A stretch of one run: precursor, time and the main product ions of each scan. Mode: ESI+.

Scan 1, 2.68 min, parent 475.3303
dominant, 33-100%: 475.323. intermediate, 8-33%: 136.980; 173.129; 185.022; 237.163; 295.352; 357.054; 459.282; 460.284; 472.308.

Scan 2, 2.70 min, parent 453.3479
dominant, 33-100%: 453.343. intermediate, 8-33%: 185.113; 209.164; 210.150; 299.043; 326.276; 344.879; 373.170; 438.131; 451.248.

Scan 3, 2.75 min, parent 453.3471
dominant, 33-100%: 453.344. intermediate, 8-33%: 100.113; 182.154; 183.158; 185.117; 209.162; 210.150; 211.146; 435.332; 450.743.

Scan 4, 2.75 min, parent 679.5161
dominant, 33-100%: 679.510. intermediate, 8-33%: 209.166; 210.148; 226.191; 326.279; 336.222; 343.303; 435.336; 661.495. minor, 0-8%: 452.355.

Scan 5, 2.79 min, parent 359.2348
dominant, 33-100%: 359.233. intermediate, 8-33%: 133.006; 195.025; 198.078; 300.670; 322.704; 328.723; 350.228; 350.729; 351.236.

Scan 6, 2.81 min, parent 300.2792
dominant, 33-100%: 300.277. intermediate, 8-33%: 126.907; 140.140; 172.154; 217.846; 227.178; 230.093; 254.080; 257.977; 267.095.

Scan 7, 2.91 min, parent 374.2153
dominant, 33-100%: 374.214. intermediate, 8-33%: 220.078. minor, 0-8%: 137.028; 215.080; 226.201; 243.103; 342.188; 356.196; 362.703; 372.170.

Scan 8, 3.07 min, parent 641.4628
dominant, 33-100%: 641.460. minor, 0-8%: 149.053; 371.089; 417.231; 442.054; 461.833; 463.220; 501.006; 580.216; 605.134.

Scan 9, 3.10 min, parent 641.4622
dominant, 33-100%: 641.460. minor, 0-8%: 265.044; 406.016; 485.819; 501.687; 516.119; 545.632; 584.201; 603.534; 616.024.

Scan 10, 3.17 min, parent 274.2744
dominant, 33-100%: 274.273. minor, 0-8%: 64.002; 106.089; 117.937; 162.137; 162.983; 213.030; 213.126; 217.048; 239.081.

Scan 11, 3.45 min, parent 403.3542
dominant, 33-100%: 298.275; 403.353. intermediate, 8-33%: 49.967; 217.142; 230.140; 254.248; 286.203; 298.924; 299.274; 306.056.

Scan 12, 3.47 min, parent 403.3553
dominant, 33-100%: 298.274; 403.352. intermediate, 8-33%: 254.246; 299.277. minor, 0-8%: 54.033; 97.029; 291.838; 325.138; 338.840; 383.717.

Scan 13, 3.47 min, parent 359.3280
dominant, 33-100%: 298.273; 299.276; 359.325. intermediate, 8-33%: 159.114; 202.043; 207.037; 248.905; 288.915; 300.888; 316.054.

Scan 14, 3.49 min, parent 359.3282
dominant, 33-100%: 298.274. intermediate, 8-33%: 299.279. minor, 0-8%: 174.076; 221.118; 263.100; 288.928; 311.076; 314.182; 318.294; 325.078.

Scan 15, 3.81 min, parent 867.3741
dominant, 33-100%: 453.165. intermediate, 8-33%: 454.169; 455.172. minor, 0-8%: 268.185; 437.190; 453.072; 492.882; 508.277; 639.081; 643.894.

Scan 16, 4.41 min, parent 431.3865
dominant, 33-100%: 326.305; 431.387. intermediate, 8-33%: 110.070; 200.871; 317.871; 327.301; 353.193; 374.919; 388.883; 406.139.

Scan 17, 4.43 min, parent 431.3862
dominant, 33-100%: 326.307. intermediate, 8-33%: 282.277; 327.308. minor, 0-8%: 187.115; 273.115; 289.189; 299.250; 328.309; 369.193; 392.020.

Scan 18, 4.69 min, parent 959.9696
dominant, 33-100%: 959.965. intermediate, 8-33%: 175.104; 176.966; 544.866; 648.717; 733.381; 743.873; 797.852; 889.966; 957.989.

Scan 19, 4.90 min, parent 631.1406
dominant, 33-100%: 631.140. intermediate, 8-33%: 207.069; 628.443; 629.445. minor, 0-8%: 208.068; 248.985; 285.918; 553.791; 595.357; 610.189.

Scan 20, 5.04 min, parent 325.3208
dominant, 33-100%: 325.322. intermediate, 8-33%: 282.290; 285.269. minor, 0-8%: 97.078; 153.126; 211.098; 271.200; 291.068; 306.225; 322.856.

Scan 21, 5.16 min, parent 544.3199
dominant, 33-100%: 544.320. intermediate, 8-33%: 130.041; 144.122; 263.147; 317.168; 498.487; 498.998; 507.503; 510.006; 518.993.

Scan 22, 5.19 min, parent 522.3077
dominant, 33-100%: 522.307. intermediate, 8-33%: 520.328. minor, 0-8%: 133.088; 155.104; 177.109; 262.141; 356.205; 405.176; 430.849; 519.309.

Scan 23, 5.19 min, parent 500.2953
dominant, 33-100%: 500.293. intermediate, 8-33%: 155.097; 165.092; 177.111; 184.071; 221.140; 243.148; 388.215; 444.255; 480.289.

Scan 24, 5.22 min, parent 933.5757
dominant, 33-100%: 933.575. minor, 0-8%: 202.087; 355.184; 357.156; 371.174; 742.157; 825.326; 852.895; 878.337; 930.618.

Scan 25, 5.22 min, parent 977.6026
dominant, 33-100%: 977.601. intermediate, 8-33%: 133.982; 264.152; 288.153; 302.909; 450.797; 620.891; 669.341; 853.174; 901.147.

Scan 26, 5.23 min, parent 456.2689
dominant, 33-100%: 456.268. minor, 0-8%: 124.081; 165.091; 177.115; 209.117; 287.146; 389.221; 419.164; 424.224; 453.257.

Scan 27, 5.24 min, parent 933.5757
dominant, 33-100%: 933.574. minor, 0-8%: 233.189; 357.167; 500.954; 575.306; 628.446; 787.893; 886.844; 890.219; 931.723.

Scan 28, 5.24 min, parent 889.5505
dominant, 33-100%: 889.548. minor, 0-8%: 291.143; 338.282; 444.796; 501.288; 635.143; 657.502; 677.112; 858.272; 887.543.

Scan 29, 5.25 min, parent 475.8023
dominant, 33-100%: 165.090; 199.120; 221.139; 298.176; 352.140; 405.165; 411.232; 428.177; 467.289; 475.798.

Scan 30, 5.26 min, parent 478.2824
dominant, 33-100%: 478.282. minor, 0-8%: 133.086; 177.109; 199.123; 221.138; 243.150; 411.227; 467.793; 475.272; 475.790.

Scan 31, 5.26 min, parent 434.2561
dominant, 33-100%: 434.256. minor, 0-8%: 124.077; 133.087; 177.111; 233.187; 351.135; 369.137; 423.265; 431.247; 431.751.

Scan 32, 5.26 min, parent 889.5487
dominant, 33-100%: 889.549. minor, 0-8%: 210.116; 234.190; 278.222; 338.267; 568.757; 817.433; 819.009; 885.596; 886.590.

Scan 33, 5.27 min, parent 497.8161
dominant, 33-100%: 133.085; 209.120; 433.245; 489.302; 489.806; 497.812. intermediate, 8-33%: 177.115; 221.136; 233.195; 490.310.

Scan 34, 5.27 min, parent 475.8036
dominant, 33-100%: 177.114; 199.126; 233.194; 387.151; 405.159; 410.163; 411.228; 411.738; 430.180; 468.290.

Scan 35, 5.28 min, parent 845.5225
dominant, 33-100%: 845.521. minor, 0-8%: 168.104; 177.115; 744.337; 782.885; 806.552; 809.046; 841.574; 842.581; 843.523.

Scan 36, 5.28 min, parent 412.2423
dominant, 33-100%: 412.244. intermediate, 8-33%: 409.232. minor, 0-8%: 165.089; 177.113; 221.139; 331.175; 338.261; 371.163; 409.744; 410.229.

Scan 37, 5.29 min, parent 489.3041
dominant, 33-100%: 456.270; 456.772; 464.248; 486.770. intermediate, 8-33%: 188.102; 210.115; 433.238; 433.742; 486.269; 487.261.

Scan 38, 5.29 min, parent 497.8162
dominant, 33-100%: 226.956; 433.245; 489.298; 489.808; 497.816. intermediate, 8-33%: 174.069; 177.112; 287.150; 293.133; 442.224.

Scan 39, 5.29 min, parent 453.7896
dominant, 33-100%: 199.125; 277.215; 326.213; 389.214; 389.716; 445.278; 445.778. intermediate, 8-33%: 375.199; 431.758; 451.222.

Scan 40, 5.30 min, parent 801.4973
dominant, 33-100%: 801.497. minor, 0-8%: 797.543; 798.548.

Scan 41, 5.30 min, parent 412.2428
dominant, 33-100%: 412.243. minor, 0-8%: 102.066; 121.066; 155.099; 165.091; 221.134; 232.139; 407.089; 409.234; 409.735.

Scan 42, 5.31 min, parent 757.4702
dominant, 33-100%: 757.470. minor, 0-8%: 133.104; 171.066; 233.190; 753.517; 755.515.

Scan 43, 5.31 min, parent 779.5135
dominant, 33-100%: 779.517. intermediate, 8-33%: 133.083; 147.074; 175.092; 177.112; 233.189; 265.169; 277.215; 441.261; 713.445.

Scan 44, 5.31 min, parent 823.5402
dominant, 33-100%: 823.541. intermediate, 8-33%: 133.086; 165.090; 175.095; 177.112; 233.193; 277.213; 757.470; 758.468; 819.466.

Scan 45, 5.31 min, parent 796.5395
dominant, 33-100%: 796.538. intermediate, 8-33%: 177.110; 233.190; 277.220; 779.517. minor, 0-8%: 86.943; 147.078; 643.884; 657.114; 674.432.

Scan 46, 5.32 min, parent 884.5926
dominant, 33-100%: 884.592. intermediate, 8-33%: 177.112; 233.190; 243.089; 275.202; 275.239; 277.213; 801.481. minor, 0-8%: 321.253; 773.671.

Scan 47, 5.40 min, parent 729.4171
dominant, 33-100%: 729.417. minor, 0-8%: 209.129; 233.090; 251.087; 360.231; 365.213; 387.221; 622.286; 685.380; 686.382.

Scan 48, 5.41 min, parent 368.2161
dominant, 33-100%: 368.217. intermediate, 8-33%: 365.209; 365.708; 366.209. minor, 0-8%: 121.063; 189.042; 228.113; 233.070; 310.313; 366.711.

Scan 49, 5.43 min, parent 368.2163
dominant, 33-100%: 365.709; 368.216. intermediate, 8-33%: 365.206; 366.210. minor, 0-8%: 121.066; 171.079; 179.077; 189.043; 199.091; 327.201.

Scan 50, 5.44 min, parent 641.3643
dominant, 33-100%: 641.366. minor, 0-8%: 188.109; 299.036; 321.679; 341.132; 343.199; 449.290; 485.225; 597.328; 598.021.

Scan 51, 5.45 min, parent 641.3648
dominant, 33-100%: 641.365. minor, 0-8%: 251.075; 343.195; 344.193; 439.237; 458.227; 475.244; 597.327; 623.255; 639.155.

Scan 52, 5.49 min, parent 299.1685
dominant, 33-100%: 299.169. intermediate, 8-33%: 233.068. minor, 0-8%: 124.037; 138.046; 161.064; 166.077; 196.091; 207.052; 231.055; 241.114.

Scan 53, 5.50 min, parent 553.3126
dominant, 33-100%: 553.313. intermediate, 8-33%: 538.447. minor, 0-8%: 145.110; 299.171; 361.236; 487.033; 509.285; 525.362; 545.505; 550.620.

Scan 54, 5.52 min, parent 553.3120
dominant, 33-100%: 553.314. minor, 0-8%: 277.102; 294.897; 299.171; 300.179; 418.875; 509.272; 510.292; 538.444; 542.433.

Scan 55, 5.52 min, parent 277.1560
dominant, 33-100%: 277.155. intermediate, 8-33%: 189.039. minor, 0-8%: 125.039; 125.099; 131.053; 161.102; 174.075; 233.068; 247.086; 251.079.

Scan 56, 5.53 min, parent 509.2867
dominant, 33-100%: 509.285. intermediate, 8-33%: 144.072; 170.925; 328.833; 383.914; 440.234; 446.813; 452.226; 495.328; 500.545.

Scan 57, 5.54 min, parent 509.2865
dominant, 33-100%: 509.287. intermediate, 8-33%: 206.055; 233.202; 465.245; 493.398; 507.263. minor, 0-8%: 277.147; 422.051; 423.213; 483.215.

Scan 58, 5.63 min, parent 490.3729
dominant, 33-100%: 243.116; 365.147; 383.155; 401.163; 442.197; 490.371. intermediate, 8-33%: 104.107; 188.111; 419.178; 471.328.

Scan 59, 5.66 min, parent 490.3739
dominant, 33-100%: 365.149; 383.158; 401.164; 419.179; 442.189; 443.195; 456.277; 490.372. intermediate, 8-33%: 385.154; 424.187.

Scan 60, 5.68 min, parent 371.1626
dominant, 33-100%: 371.162. intermediate, 8-33%: 328.193; 339.067; 345.207; 348.062; 357.069; 368.213; 368.716; 369.362. minor, 0-8%: 347.204.

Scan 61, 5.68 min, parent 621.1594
dominant, 33-100%: 149.024; 193.051; 577.138; 621.159. intermediate, 8-33%: 147.082; 177.114; 184.075; 547.235; 578.135; 603.409.

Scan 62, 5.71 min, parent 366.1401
dominant, 33-100%: 327.196; 328.202. intermediate, 8-33%: 200.923; 248.856; 253.118; 263.127; 325.689; 326.193; 347.697; 366.144.

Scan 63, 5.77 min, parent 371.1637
dominant, 33-100%: 371.161. intermediate, 8-33%: 308.047; 317.042; 325.692; 326.060; 328.197; 335.059; 338.262; 339.059; 368.722.

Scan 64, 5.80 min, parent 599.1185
dominant, 33-100%: 599.116. intermediate, 8-33%: 578.132. minor, 0-8%: 149.024; 175.102; 212.027; 433.225; 491.277; 577.136; 579.143; 597.346.

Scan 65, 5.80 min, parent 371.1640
dominant, 33-100%: 190.009; 317.052; 326.054; 335.056; 371.163. intermediate, 8-33%: 167.992; 177.001; 199.014; 308.041; 327.057.

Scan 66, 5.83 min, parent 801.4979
dominant, 33-100%: 801.493. intermediate, 8-33%: 158.965; 599.116. minor, 0-8%: 184.071; 209.122; 279.263; 510.209; 545.410; 640.240; 650.761.

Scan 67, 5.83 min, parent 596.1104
dominant, 33-100%: 577.133; 578.137. intermediate, 8-33%: 149.024; 193.049; 579.139; 593.370; 596.102. minor, 0-8%: 308.043; 533.104; 594.161.

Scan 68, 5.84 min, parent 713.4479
dominant, 33-100%: 713.445. minor, 0-8%: 146.096; 177.111; 353.216; 425.215; 577.783; 599.116; 600.116; 709.501; 711.084.

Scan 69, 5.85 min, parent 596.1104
dominant, 33-100%: 577.134. intermediate, 8-33%: 149.023; 193.051; 578.136; 579.138. minor, 0-8%: 308.042; 580.137; 593.362; 594.160; 596.109.

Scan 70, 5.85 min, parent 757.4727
dominant, 33-100%: 757.468. minor, 0-8%: 361.265; 399.220; 415.132; 481.089; 519.247; 555.376; 598.753; 618.145; 754.521.

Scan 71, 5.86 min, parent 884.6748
dominant, 33-100%: 596.104; 596.605. intermediate, 8-33%: 206.065; 308.044; 583.609; 597.107; 597.596; 605.112; 607.108; 884.677.

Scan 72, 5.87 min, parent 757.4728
dominant, 33-100%: 757.467. minor, 0-8%: 272.156; 306.140; 325.125; 371.169; 470.688; 577.123; 638.409; 754.307; 755.461.

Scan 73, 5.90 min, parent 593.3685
dominant, 33-100%: 577.134; 591.405; 593.365. intermediate, 8-33%: 146.094; 150.026; 193.052; 219.064; 548.681; 578.139; 591.350.

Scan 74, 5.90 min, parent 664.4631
dominant, 33-100%: 193.052; 371.168; 512.594; 563.126; 568.232; 599.107; 647.431; 661.387; 661.883; 664.457.

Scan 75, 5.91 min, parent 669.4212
dominant, 33-100%: 669.417. minor, 0-8%: 193.047; 546.126; 556.108; 565.400; 571.792; 599.120; 616.360; 639.390; 640.422.

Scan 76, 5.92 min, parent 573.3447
dominant, 33-100%: 573.342. intermediate, 8-33%: 149.021; 177.115; 219.061; 265.041; 342.815; 510.290; 559.380; 570.303; 571.392.

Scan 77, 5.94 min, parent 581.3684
dominant, 33-100%: 581.364. minor, 0-8%: 177.116; 222.102; 381.755; 407.205; 551.323; 567.342; 578.349; 578.686; 579.018.

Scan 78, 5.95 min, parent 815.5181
dominant, 33-100%: 815.509. intermediate, 8-33%: 195.067; 265.141; 309.278; 551.234; 811.493; 812.009; 812.525. minor, 0-8%: 191.003; 539.085.

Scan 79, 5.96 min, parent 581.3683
dominant, 33-100%: 581.365. minor, 0-8%: 144.077; 230.112; 331.168; 544.119; 551.329; 551.842; 578.139; 578.346; 579.417.

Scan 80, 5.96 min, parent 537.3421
dominant, 33-100%: 537.339. intermediate, 8-33%: 533.987. minor, 0-8%: 156.085; 264.099; 292.154; 319.193; 324.100; 420.146; 462.300; 534.662.

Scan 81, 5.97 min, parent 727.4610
dominant, 33-100%: 727.456. intermediate, 8-33%: 305.114; 434.365; 723.953. minor, 0-8%: 77.093; 246.110; 313.140; 357.158; 614.267; 725.915.

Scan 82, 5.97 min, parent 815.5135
dominant, 33-100%: 815.511. intermediate, 8-33%: 184.076; 371.165; 553.282; 812.013; 813.522. minor, 0-8%: 165.011; 607.431; 640.371; 661.224.

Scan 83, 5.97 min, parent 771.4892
dominant, 33-100%: 771.484. intermediate, 8-33%: 360.142; 362.938; 430.909; 454.024; 595.349; 694.802; 707.346; 762.907; 767.967.

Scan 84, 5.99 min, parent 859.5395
dominant, 33-100%: 859.537. minor, 0-8%: 299.282; 403.122; 512.757; 565.310; 659.108; 747.688; 794.310; 811.217; 856.498.

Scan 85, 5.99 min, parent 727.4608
dominant, 33-100%: 727.459. intermediate, 8-33%: 723.446. minor, 0-8%: 129.078; 141.049; 184.074; 624.807; 656.385; 667.939; 723.950; 724.943.

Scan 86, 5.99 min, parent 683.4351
dominant, 33-100%: 683.433. intermediate, 8-33%: 135.080; 681.415. minor, 0-8%: 125.060; 181.100; 226.950; 404.266; 645.427; 679.934; 680.921.

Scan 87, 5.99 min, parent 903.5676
dominant, 33-100%: 903.562. intermediate, 8-33%: 81.954; 220.938; 271.146; 292.917; 327.152; 439.264; 561.334; 577.124; 599.147.

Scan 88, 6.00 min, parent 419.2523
dominant, 33-100%: 419.252. intermediate, 8-33%: 127.143; 149.138; 177.109; 199.121; 346.084; 379.221; 398.334; 417.296; 417.723.

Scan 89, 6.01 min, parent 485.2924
dominant, 33-100%: 485.289. intermediate, 8-33%: 383.157; 401.170; 442.186. minor, 0-8%: 171.073; 365.143; 371.166; 411.225; 419.178; 474.300.

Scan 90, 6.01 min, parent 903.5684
dominant, 33-100%: 903.561. minor, 0-8%: 184.071; 498.363; 577.125; 578.121; 628.064; 704.723; 802.473; 836.955; 839.317.

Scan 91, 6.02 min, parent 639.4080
dominant, 33-100%: 639.407. intermediate, 8-33%: 257.138; 635.897; 637.401. minor, 0-8%: 130.040; 156.069; 184.077; 544.452; 556.228; 590.653.

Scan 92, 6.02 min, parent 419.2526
dominant, 33-100%: 419.251. intermediate, 8-33%: 277.092; 371.809. minor, 0-8%: 136.932; 184.047; 199.124; 273.129; 379.910; 416.236; 416.771.

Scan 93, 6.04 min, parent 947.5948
dominant, 33-100%: 947.591. intermediate, 8-33%: 371.161; 861.483; 943.994; 944.482. minor, 0-8%: 361.219; 365.951; 372.165; 395.242; 943.668.

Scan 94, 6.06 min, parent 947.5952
dominant, 33-100%: 947.590. intermediate, 8-33%: 371.163; 943.988. minor, 0-8%: 175.038; 437.330; 502.878; 563.235; 904.275; 928.126; 943.623.

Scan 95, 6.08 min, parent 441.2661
dominant, 33-100%: 441.264. minor, 0-8%: 121.069; 133.087; 192.933; 227.121; 233.070; 234.147; 257.134; 438.250; 438.768.

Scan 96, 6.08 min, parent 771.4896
dominant, 33-100%: 771.486. minor, 0-8%: 270.914; 331.169; 380.326; 489.844; 625.991; 634.193; 709.350; 768.492; 769.356.

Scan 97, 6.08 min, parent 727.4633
dominant, 33-100%: 727.460. minor, 0-8%: 186.088; 229.110; 259.960; 335.117; 375.209; 657.417; 723.495; 724.522; 724.954.

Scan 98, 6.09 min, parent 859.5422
dominant, 33-100%: 859.537. minor, 0-8%: 191.105; 546.507; 591.278; 707.161; 750.688; 778.917; 840.402; 855.598; 856.014.

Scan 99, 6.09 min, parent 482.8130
dominant, 33-100%: 116.054; 149.138; 166.120; 173.080; 177.112; 184.142; 203.114; 287.149; 288.932; 474.299.

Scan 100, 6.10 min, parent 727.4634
dominant, 33-100%: 727.460. minor, 0-8%: 111.044; 171.068; 566.252; 603.641; 627.087; 640.789; 723.506; 723.976; 725.856.

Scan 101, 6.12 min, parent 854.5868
dominant, 33-100%: 854.577. intermediate, 8-33%: 127.147; 165.091; 201.826; 247.206; 248.209; 291.236; 422.249; 740.847; 833.293.

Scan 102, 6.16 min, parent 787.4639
dominant, 33-100%: 787.459. intermediate, 8-33%: 221.142; 325.276; 409.173; 416.240; 486.103; 710.800; 737.460; 743.403; 773.406.

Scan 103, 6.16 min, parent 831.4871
dominant, 33-100%: 831.485. intermediate, 8-33%: 184.075; 204.981; 787.455; 827.838. minor, 0-8%: 416.264; 520.826; 552.051; 732.271; 749.238.

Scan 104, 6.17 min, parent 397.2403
dominant, 33-100%: 397.238. intermediate, 8-33%: 394.230. minor, 0-8%: 165.090; 198.773; 271.135; 301.143; 394.408; 394.731; 395.226; 395.737.

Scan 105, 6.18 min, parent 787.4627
dominant, 33-100%: 787.459. intermediate, 8-33%: 184.077; 301.137; 727.444. minor, 0-8%: 133.085; 166.048; 234.195; 309.194; 676.368; 723.665.

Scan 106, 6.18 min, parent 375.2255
dominant, 33-100%: 375.224. intermediate, 8-33%: 301.153; 372.215; 372.719; 373.214. minor, 0-8%: 183.082; 311.115; 354.156; 356.151; 359.731.

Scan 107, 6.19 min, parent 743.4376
dominant, 33-100%: 743.432. minor, 0-8%: 261.225; 271.208; 279.183; 394.242; 485.319; 501.870; 613.892; 645.558; 648.833.

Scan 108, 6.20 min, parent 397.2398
dominant, 33-100%: 397.236. intermediate, 8-33%: 394.237; 394.731. minor, 0-8%: 130.104; 215.092; 244.125; 301.139; 372.707; 376.980; 395.231.

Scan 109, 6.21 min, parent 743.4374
dominant, 33-100%: 743.431. intermediate, 8-33%: 699.385; 741.463. minor, 0-8%: 60.031; 179.127; 362.230; 401.219; 471.151; 480.347; 732.794.

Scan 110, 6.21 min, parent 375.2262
dominant, 33-100%: 375.224. intermediate, 8-33%: 372.218; 372.720; 373.218. minor, 0-8%: 117.076; 133.069; 133.105; 218.105; 241.128; 334.034.

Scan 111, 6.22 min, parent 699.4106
dominant, 33-100%: 699.407. minor, 0-8%: 208.946; 284.163; 288.915; 536.394; 609.335; 655.389; 684.491; 691.156; 693.957.

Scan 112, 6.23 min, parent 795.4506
dominant, 33-100%: 727.458. intermediate, 8-33%: 216.925; 247.203; 256.067; 683.429; 728.456; 729.464; 745.425; 793.532; 795.450.

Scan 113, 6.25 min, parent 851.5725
dominant, 33-100%: 851.572. intermediate, 8-33%: 715.823; 848.475; 849.520. minor, 0-8%: 184.077; 279.985; 495.365; 760.945; 787.437; 799.511.

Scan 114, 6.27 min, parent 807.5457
dominant, 33-100%: 807.540. minor, 0-8%: 101.070; 235.058; 292.236; 338.105; 358.162; 427.898; 712.760; 713.453; 794.859.

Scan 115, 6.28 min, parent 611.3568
dominant, 33-100%: 611.352. intermediate, 8-33%: 386.149; 574.349. minor, 0-8%: 251.098; 265.170; 328.197; 328.687; 537.676; 540.791; 608.382.

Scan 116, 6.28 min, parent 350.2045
dominant, 33-100%: 350.204. intermediate, 8-33%: 137.881; 152.051; 207.063; 277.092; 287.045; 314.140; 317.045; 338.068; 348.196.

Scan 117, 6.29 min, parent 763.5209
dominant, 33-100%: 763.512. minor, 0-8%: 226.952; 265.083; 288.918; 391.793; 629.362; 695.132; 699.167; 713.207; 760.472.

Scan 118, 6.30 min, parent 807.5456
dominant, 33-100%: 807.543. intermediate, 8-33%: 151.113; 448.103; 482.846; 584.403; 792.410. minor, 0-8%: 247.060; 287.230; 447.345; 466.356.

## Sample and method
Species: Cyanobacteria
Mass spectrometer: maXis
Preparation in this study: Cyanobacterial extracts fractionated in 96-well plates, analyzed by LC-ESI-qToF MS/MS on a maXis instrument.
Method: LC-ESI-qToF MS/MS, maXis
Study: Cyanobacteria
